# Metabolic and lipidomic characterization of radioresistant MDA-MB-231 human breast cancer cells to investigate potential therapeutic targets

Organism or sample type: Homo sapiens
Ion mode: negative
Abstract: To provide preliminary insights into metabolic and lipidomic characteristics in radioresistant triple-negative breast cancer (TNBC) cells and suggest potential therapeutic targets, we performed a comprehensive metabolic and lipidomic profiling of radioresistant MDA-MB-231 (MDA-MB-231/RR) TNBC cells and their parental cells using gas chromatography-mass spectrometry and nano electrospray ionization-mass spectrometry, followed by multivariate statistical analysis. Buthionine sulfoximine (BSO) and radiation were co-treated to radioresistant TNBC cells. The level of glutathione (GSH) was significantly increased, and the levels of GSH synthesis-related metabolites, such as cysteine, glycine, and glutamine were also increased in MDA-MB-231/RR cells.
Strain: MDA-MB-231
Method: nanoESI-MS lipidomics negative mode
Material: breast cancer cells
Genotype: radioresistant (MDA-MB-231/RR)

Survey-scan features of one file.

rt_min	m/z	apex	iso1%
1.63	1064.0	4.3e3	-
1.63	630.8	4.2e3	-
1.63	809.8	3.6e3	-
1.63	633.4	3.0e3	-
1.63	557.2	6.2e3	-
1.63	583.3	6.2e3	-
1.63	718.6	5.0e3	70
1.63	749.7	3.4e3	-
1.63	744.7	2.6e3	-
1.64	540.1	3.9e3	38
1.64	579.2	3.8e3	-
1.64	1062.4	2.6e3	-
1.64	835.5	5.1e3	48
1.64	550.2	4.5e3	-
1.64	578.4	4.5e3	-
1.64	805.6	4.4e3	-
1.64	598.2	3.7e3	-
1.64	784.7	3.7e3	-
1.64	592.9	3.5e3	-
1.64	557.8	3.2e3	-
1.64	604.9	2.9e3	-
1.64	539.7	2.7e3	-
1.64	861.6	2.7e3	-
1.64	548.9	3.8e3	-
1.64	819.5	3.7e3	63
1.64	534.3	3.7e3	-
1.64	834.6	3.7e3	-
1.64	533.8	3.5e3	-
1.64	721.6	3.5e3	-
1.64	600.2	3.3e3	-
1.64	595.1	5.3e3	-
1.64	818.5	3.9e3	-
1.64	593.3	3.2e3	-
1.64	722.5	3.1e3	-
1.64	1067.8	3.0e3	-
1.64	745.6	2.7e3	-
1.64	608.0	6.4e3	-
1.64	582.1	5.6e3	-
1.64	580.5	3.5e3	-
1.64	618.1	3.2e3	-
1.64	720.6	2.7e3	-
1.64	540.5	2.6e3	-
1.65	568.2	6.0e3	-
1.65	615.6	4.0e3	-
1.65	579.9	3.3e3	-
1.65	764.5	3.1e3	-
1.65	883.6	3.0e3	-
1.65	742.6	2.7e3	-
1.65	637.2	2.7e3	-
1.65	596.3	6.2e3	54
1.65	785.1	5.8e3	-
1.65	761.5	5.2e3	68
1.65	810.3	3.7e3	-
1.65	774.5	3.5e3	-
1.65	577.2	3.2e3	-
1.65	624.1	2.7e3	-
1.65	640.1	4.4e3	-
1.65	589.9	4.2e3	-
1.65	834.1	3.0e3	-
1.65	720.6	2.6e3	-
1.65	761.2	6.1e3	-
1.65	578.1	5.5e3	-
1.65	633.0	4.3e3	-
1.65	831.8	3.6e3	-
1.65	776.7	3.0e3	-
1.65	548.9	2.6e3	-
1.65	1058.8	2.6e3	-
1.66	558.1	4.3e3	-
1.66	833.7	3.5e3	-
1.66	888.7	3.5e3	-
1.66	549.3	3.5e3	-
1.66	771.8	2.9e3	-
1.66	510.5	2.8e3	-
1.66	883.7	2.6e3	-
1.66	592.2	5.9e3	-
1.66	552.3	3.4e3	-
1.66	533.8	2.6e3	-
1.66	759.8	7.3e3	-
1.66	1088.6	3.1e3	65
1.66	1012.3	3.0e3	-
1.66	864.6	2.6e3	-
1.66	807.8	6.9e3	72
1.66	887.7	5.7e3	35
1.66	511.2	5.2e3	54
1.66	509.4	4.0e3	-
1.66	775.6	3.4e3	-
1.66	648.3	2.6e3	-
1.66	886.2	2.6e3	-
1.66	583.7	6.1e3	-
1.66	590.2	5.1e3	-
1.66	614.2	4.7e3	-
1.66	784.0	4.6e3	-
1.66	810.5	3.1e3	-
1.66	569.2	3.0e3	-
1.66	597.9	3.0e3	-
1.66	1042.3	2.9e3	-
1.67	509.1	6.6e3	-
1.67	609.9	5.7e3	-
1.67	537.9	5.3e3	-
1.67	790.4	4.4e3	-
1.67	538.6	4.1e3	-
1.67	589.1	3.8e3	-
1.67	1040.0	2.7e3	-
1.67	616.1	7.2e3	-
1.67	596.2	7.1e3	-
1.67	576.1	5.3e3	-
1.67	766.6	3.4e3	-
1.67	630.2	2.9e3	-
1.67	626.1	2.9e3	-
1.67	581.1	4.2e3	-
1.67	595.6	3.9e3	-
1.67	836.5	3.6e3	54
1.67	774.7	3.2e3	-
1.67	693.5	2.8e3	-
1.67	533.0	2.8e3	-
1.67	716.7	2.7e3	-
1.67	790.4	4.1e3	-
1.67	864.7	2.9e3	-
1.67	634.1	2.7e3	-
1.67	618.4	2.9e3	-
1.67	617.1	2.9e3	-
1.68	606.6	5.3e3	-
1.68	596.6	5.2e3	-
1.68	745.6	2.7e3	-
1.68	807.5	5.4e3	-
1.68	642.1	3.0e3	52
1.68	549.0	3.0e3	-
1.68	834.0	2.7e3	-
1.68	1042.5	2.6e3	-
1.68	615.9	6.2e3	-
1.68	818.5	4.9e3	-
1.68	718.8	4.8e3	-
1.68	759.2	4.3e3	-
1.68	613.5	3.9e3	-
1.68	534.1	3.6e3	-
1.68	1068.4	2.8e3	-
1.68	538.8	7.2e3	-
1.68	595.9	4.4e3	-
1.68	719.6	3.8e3	-
1.68	766.6	3.5e3	-
1.68	640.2	3.1e3	-
1.68	1030.1	2.7e3	-
1.69	539.1	7.0e3	-
1.69	534.3	3.8e3	-
1.69	833.3	3.6e3	-
1.69	762.3	3.5e3	-
1.69	810.3	3.4e3	-
1.69	577.2	3.3e3	-
1.69	831.1	3.0e3	-
1.69	1041.5	2.7e3	71
1.69	812.6	2.7e3	63
1.69	631.0	4.0e3	-
1.69	615.1	3.8e3	-
1.69	832.1	3.6e3	-
1.69	774.5	3.6e3	-
1.69	805.7	3.0e3	-
1.69	536.5	7.3e3	-
1.69	1063.6	3.8e3	-
1.69	567.5	3.4e3	-
1.69	861.7	3.3e3	-
1.69	656.2	3.0e3	-
1.69	832.6	3.0e3	-
1.69	559.8	4.3e3	-
1.69	863.8	4.2e3	-
1.69	549.1	3.5e3	-
1.69	632.6	3.0e3	-
1.69	617.9	3.0e3	-
1.69	588.0	6.1e3	-
1.69	783.7	3.2e3	-
1.69	1087.8	2.7e3	-
1.69	624.1	2.7e3	-
1.69	764.7	2.6e3	-
1.70	578.1	6.5e3	49
1.70	758.3	4.9e3	-
1.70	722.6	3.2e3	-
1.70	578.3	5.3e3	60
1.70	748.3	4.1e3	-
1.70	721.7	3.2e3	-
1.70	511.6	2.9e3	-
1.70	583.8	5.8e3	-
1.70	773.5	3.1e3	-
1.70	634.5	2.7e3	-
1.70	606.9	7.0e3	-
1.70	511.0	6.2e3	-
1.70	718.6	5.8e3	-
1.70	592.0	4.5e3	-
1.70	757.8	3.9e3	-
1.70	615.5	3.1e3	-
1.70	883.6	3.0e3	55
1.70	631.4	2.8e3	-
1.71	613.2	5.2e3	-
1.71	560.0	4.8e3	-
1.71	549.8	2.6e3	-
1.71	582.5	6.3e3	-
1.71	887.7	5.0e3	55
1.71	761.3	4.9e3	-
1.71	613.8	4.4e3	-
1.71	805.5	3.8e3	-
1.71	552.4	3.5e3	58
1.71	836.7	2.8e3	-
1.71	560.6	6.8e3	-
1.71	509.2	5.6e3	-
1.71	511.1	5.1e3	-
1.71	556.7	5.0e3	-
1.71	580.4	4.6e3	-
1.71	790.6	3.9e3	-
1.71	790.0	3.6e3	54
1.71	569.2	2.6e3	-
1.71	559.4	7.3e3	-
1.71	607.8	5.7e3	-
1.71	540.3	4.3e3	-
1.71	635.0	3.6e3	-
1.71	533.3	3.1e3	-
1.72	593.6	5.2e3	-
1.72	560.2	5.1e3	-
1.72	818.4	4.9e3	68
1.72	558.1	4.6e3	-
1.72	1038.7	3.2e3	-
1.72	1042.1	3.1e3	-
1.72	1038.4	2.8e3	-
1.72	744.6	2.6e3	-
1.72	550.2	4.9e3	-
1.72	749.6	3.3e3	-
1.72	1040.6	3.3e3	82
1.72	605.0	2.9e3	-
1.72	614.7	2.9e3	-
1.72	719.8	2.6e3	-
1.72	610.7	7.0e3	-
1.72	808.2	7.0e3	-
1.72	568.3	5.4e3	-
1.72	509.0	4.9e3	-
1.72	747.6	7.1e3	-
1.72	588.0	5.5e3	-
1.72	806.8	3.6e3	-
1.72	596.9	3.6e3	-
1.72	510.2	3.4e3	-
1.72	784.1	4.6e3	-
1.72	633.5	2.6e3	-
1.72	1069.5	2.6e3	-
1.73	597.4	3.8e3	-
1.73	766.6	3.0e3	-
1.73	642.1	2.8e3	-
1.73	539.4	4.7e3	-
1.73	580.1	4.2e3	-
1.73	810.7	2.8e3	-
1.73	831.4	2.7e3	-
1.73	575.1	2.6e3	-
1.73	534.4	6.6e3	-
1.73	718.6	5.2e3	-
1.73	592.3	4.4e3	-
1.73	774.4	3.5e3	-
1.73	819.6	3.4e3	-
1.73	640.1	3.2e3	-
1.73	618.2	3.0e3	-
1.73	776.6	3.0e3	-
1.73	606.2	4.5e3	-
1.73	888.7	2.8e3	-
1.73	844.5	2.8e3	-
1.73	758.4	4.9e3	-
1.73	590.2	4.8e3	-
1.73	810.4	3.8e3	-
1.73	775.6	3.5e3	-
1.74	568.1	5.3e3	-
1.74	861.6	3.2e3	-
1.74	608.1	6.7e3	-
1.74	835.6	4.8e3	-
1.74	558.1	4.7e3	-
1.74	1065.4	3.0e3	-
1.74	1039.9	2.8e3	-
1.74	607.7	6.6e3	-
1.75	561.8	6.9e3	-
1.75	820.5	3.4e3	-
1.75	833.7	3.1e3	-
1.75	1067.8	2.8e3	-
1.75	559.3	6.9e3	-
1.75	557.0	5.7e3	-
1.75	612.8	5.5e3	-
1.75	863.7	4.1e3	-
1.75	508.7	3.9e3	-
1.75	836.5	3.5e3	-
1.75	783.7	3.4e3	-
1.75	533.1	3.1e3	-
1.75	1041.6	3.0e3	92
1.75	610.2	6.8e3	-
1.75	587.6	6.0e3	-
1.75	540.2	4.9e3	-
1.75	806.7	3.5e3	-
1.75	1067.5	3.3e3	-
1.75	605.1	3.2e3	-
1.75	550.4	3.2e3	-
1.75	766.6	3.0e3	-
1.75	861.9	2.9e3	-
1.75	807.1	5.4e3	-
1.75	883.6	2.8e3	-
1.75	757.4	2.7e3	-
1.75	612.4	6.0e3	-
1.75	758.0	4.3e3	-
1.75	790.5	4.3e3	-
1.75	581.1	3.7e3	-
1.76	577.7	4.3e3	-
1.76	719.6	3.7e3	-
1.76	512.2	2.8e3	-
1.76	576.1	4.8e3	-
1.76	835.3	3.4e3	-
1.76	1040.3	3.0e3	86
1.76	613.8	4.5e3	-
1.76	569.2	3.0e3	-
1.76	593.6	4.1e3	-
1.76	614.0	3.5e3	-
1.76	549.2	3.3e3	-
1.76	1066.9	3.2e3	-
1.76	807.5	7.0e3	-
1.76	590.0	3.9e3	-
1.76	630.4	3.1e3	-
1.76	748.8	3.0e3	-
1.76	836.8	2.6e3	-
1.77	511.1	5.1e3	45
1.77	750.6	3.5e3	-
1.77	833.5	3.4e3	-
1.77	1068.6	2.7e3	-
1.77	536.1	7.1e3	-
1.77	600.2	3.8e3	-
1.77	635.0	3.1e3	-
1.77	577.9	5.9e3	-
1.77	538.6	4.2e3	-
1.77	832.1	3.8e3	-
1.77	615.5	3.3e3	-
1.77	774.6	3.0e3	-
1.77	886.6	6.6e3	80
1.77	612.6	5.3e3	-
1.77	818.6	5.0e3	-
1.78	593.0	3.0e3	-
1.78	634.1	2.9e3	-
1.78	746.6	2.8e3	-
1.78	551.1	4.5e3	-
1.78	552.2	3.7e3	-
1.78	632.6	3.7e3	-
1.78	834.5	3.7e3	-
1.78	589.4	3.4e3	-
1.78	744.7	3.4e3	-
1.78	749.6	3.3e3	-
1.78	582.2	5.6e3	-
1.78	621.2	2.8e3	-
1.78	550.2	4.6e3	-
1.78	1063.5	3.1e3	-
1.78	816.6	2.7e3	61
1.78	610.0	6.4e3	-
1.78	552.2	4.3e3	-
1.78	863.8	4.0e3	64
1.78	1038.6	3.8e3	-
1.78	1066.5	3.7e3	-
1.78	762.5	3.2e3	-
1.78	580.5	3.0e3	-
1.78	1089.3	2.6e3	-
1.79	886.9	4.1e3	-
1.79	567.2	6.1e3	-
1.79	511.0	5.2e3	-
1.79	835.7	4.3e3	-
1.79	626.3	2.9e3	-
1.79	536.4	7.4e3	-
1.79	540.2	3.9e3	-
1.79	605.8	2.6e3	-
1.79	595.2	5.8e3	-
1.79	806.8	4.8e3	-
1.79	591.8	3.4e3	-
1.79	631.9	3.2e3	-
1.79	538.7	5.8e3	-
1.79	567.0	5.6e3	-
1.79	600.1	3.8e3	-
1.80	566.8	3.9e3	-
1.80	510.0	3.5e3	-
1.80	640.0	3.4e3	-
1.80	722.6	3.0e3	-
1.80	600.4	3.7e3	-
1.80	831.6	3.1e3	-
1.80	834.7	3.0e3	-
1.80	628.4	2.7e3	-
1.80	596.3	7.2e3	-
1.80	789.5	6.4e3	-
1.80	568.2	6.0e3	-
1.80	759.5	5.4e3	-
1.80	1067.9	3.9e3	-
1.80	633.2	3.6e3	-
1.80	721.6	3.1e3	-
1.80	630.0	3.1e3	-
1.80	745.6	2.8e3	-
1.80	619.0	2.6e3	-
1.80	582.6	7.3e3	-
1.80	578.1	6.0e3	-
1.80	534.3	3.8e3	-
1.80	863.9	3.1e3	-
1.81	834.2	3.9e3	82
1.81	509.2	5.9e3	-
1.81	774.5	3.4e3	-
1.81	721.6	3.2e3	-
1.81	636.2	2.8e3	-
1.81	613.7	4.1e3	-
1.81	810.4	3.5e3	-
1.81	609.8	5.5e3	-
1.81	587.7	4.0e3	-
